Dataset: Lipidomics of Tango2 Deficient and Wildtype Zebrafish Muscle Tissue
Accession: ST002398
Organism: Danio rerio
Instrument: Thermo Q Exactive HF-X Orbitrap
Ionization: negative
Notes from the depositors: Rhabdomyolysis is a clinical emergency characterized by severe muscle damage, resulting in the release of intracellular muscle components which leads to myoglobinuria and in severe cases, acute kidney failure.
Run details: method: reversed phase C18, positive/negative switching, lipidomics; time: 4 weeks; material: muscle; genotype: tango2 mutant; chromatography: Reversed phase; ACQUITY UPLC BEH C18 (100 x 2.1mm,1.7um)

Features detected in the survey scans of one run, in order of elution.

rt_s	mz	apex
928	669.0527	1.7e5
929	788.8335	9.8e5
929	496.1032	2.9e5
929	709.6465	1.9e5
929	453.0173	1.8e5
929	348.9909	1.6e5
931	863.5510	8.9e5
931	1129.1316	4.1e5
931	1110.1188	3.1e5
931	539.0321	1.8e5
932	1026.0611	8.3e5
932	249.9781	3.4e5
932	1666.9653	3.0e5
932	332.1132	2.5e5
932	1070.0880	2.2e5
932	341.1091	2.0e5
932	737.5833	1.9e5
933	218.9108	5.1e5
933	248.9958	3.0e5
933	437.0226	2.0e5
933	331.0000	1.9e5
933	323.0124	1.8e5
933	459.0068	1.6e5
933	244.9843	1.5e5
933	381.0155	1.5e5
935	801.8451	9.4e5
935	1124.1351	4.3e5
935	204.9892	2.3e5
935	373.0097	2.0e5
935	206.9726	1.5e5
935	413.0037	1.5e5
936	353.0032	2.5e5
936	1182.1783	2.4e5
936	377.0038	1.7e5
937	862.5255	2.7e5
937	719.5899	2.4e5
937	284.9963	1.8e5
937	308.9970	1.6e5
939	232.9842	2.1e5
939	226.9712	1.6e5
940	1084.1059	7.3e5
940	299.9190	3.5e5
940	861.5996	3.0e5
940	609.5590	2.1e5
941	862.5909	9.0e5
941	1085.1066	8.8e5
941	815.8627	2.6e5
941	336.9913	2.0e5
941	246.9996	2.0e5
941	401.0213	1.9e5
941	382.1371	1.7e5
941	321.2104	1.6e5
943	218.9169	1.0e6
943	532.8000	3.2e5
943	1566.9696	2.7e5
943	385.0095	2.6e5
944	773.8151	4.8e5
944	835.5359	2.9e5
944	415.0175	2.4e5
944	736.5881	2.2e5
944	248.9219	1.9e5
944	273.8275	1.7e5
945	218.9087	2.5e5
945	401.0046	1.6e5
947	1098.1192	4.8e5
947	1154.1804	2.9e5
947	478.9952	1.6e5
947	499.0199	1.3e5
948	863.5248	1.2e6
948	303.0063	2.4e5
948	491.0491	2.0e5
948	1466.9762	1.9e5
949	774.8179	3.3e5
949	396.8789	2.2e5
949	837.5511	1.9e5
951	521.0219	3.7e5
951	1455.0161	3.2e5
951	554.8414	2.7e5
951	344.9966	2.2e5
951	215.8683	2.1e5
951	399.0060	1.6e5
951	409.0103	1.6e5
951	501.0361	1.6e5
951	298.9931	1.5e5
952	1152.1678	4.1e5
952	867.0840	2.4e5
952	358.9943	1.9e5
952	449.0036	1.9e5
952	493.2302	1.9e5
952	291.0064	1.5e5
954	829.8791	1.2e6
954	1068.1095	5.8e5
954	1170.1781	4.3e5
954	789.8370	2.3e5
954	385.0093	2.0e5
954	250.9944	2.0e5
954	305.0026	1.9e5
954	275.8243	1.8e5
954	244.9844	1.7e5
954	261.7756	1.5e5
955	540.7902	2.0e5
955	375.0058	1.8e5
955	680.0300	1.6e5
955	368.9970	1.5e5
956	325.1845	7.0e5
956	1075.0766	4.1e5
956	301.6884	4.0e5
956	1168.1969	3.5e5
956	434.0264	3.4e5
956	519.0256	2.4e5
956	1405.0047	2.2e5
956	1017.8415	1.9e5
958	862.6312	9.4e5
958	560.0421	4.1e5
958	1028.8716	3.4e5
958	1456.0275	3.2e5
958	228.9692	2.3e5
958	228.9895	2.2e5
959	843.8951	1.2e6
959	207.8366	7.6e5
959	864.5171	3.4e5
959	862.5205	2.4e5
959	232.9315	2.0e5
959	790.5457	1.6e5
962	813.0728	2.6e5
962	465.7873	2.3e5
962	300.9910	2.1e5
963	1126.1515	7.5e5
964	461.7929	2.4e5
964	837.5497	2.3e5
964	263.7723	2.2e5
964	323.0125	2.0e5
964	423.0073	2.0e5
964	242.1760	1.3e5
966	794.0747	3.4e5
966	861.6028	3.1e5
966	329.0030	2.0e5
966	793.0678	1.9e5
967	1404.0027	1.8e5
967	303.0064	1.5e5
968	540.7894	2.9e5
968	612.0393	2.8e5
968	861.6246	2.6e5
968	361.0094	2.6e5
968	352.8540	1.8e5
970	1430.0141	2.2e5
970	242.9865	2.0e5
970	341.1091	2.0e5
970	323.8113	1.6e5
970	282.9811	1.3e5
971	248.9958	3.3e5
971	264.9905	3.1e5
971	857.9117	2.9e5
971	358.9944	1.8e5
971	296.9968	1.8e5
973	218.9238	4.5e5
973	204.9892	2.6e5
973	796.0862	2.5e5
973	324.9905	2.4e5
973	344.9964	2.2e5
973	321.2105	2.1e5
974	862.6061	1.1e6
974	203.9409	2.6e5
974	248.9733	2.3e5
975	862.5333	3.2e5
975	281.0026	1.9e5
975	380.9974	1.6e5
977	830.8826	6.4e5
977	435.0072	1.8e5
977	379.0003	1.3e5
978	1110.1548	4.6e5
978	864.5353	4.0e5
978	299.9189	2.8e5
978	1213.2271	2.5e5
980	599.0509	2.4e5
980	736.5883	2.1e5
980	340.9840	1.5e5
980	276.9908	1.5e5
981	871.9253	8.1e5
981	815.8628	4.2e5
982	446.1030	2.4e5
982	283.9455	2.2e5
982	246.9997	2.0e5
982	228.9895	1.9e5
982	401.0215	1.8e5
982	415.0014	1.7e5
984	861.0558	3.1e5
985	861.6205	2.5e5
985	920.1675	2.3e5
985	337.2055	2.0e5
987	862.6086	1.2e6
987	885.9416	8.7e5
987	1168.1975	4.8e5
987	835.5365	3.0e5
987	864.5536	2.5e5
987	226.9713	2.3e5
988	332.1131	2.6e5
988	332.9969	2.6e5
988	385.0092	2.5e5
988	321.2108	1.7e5
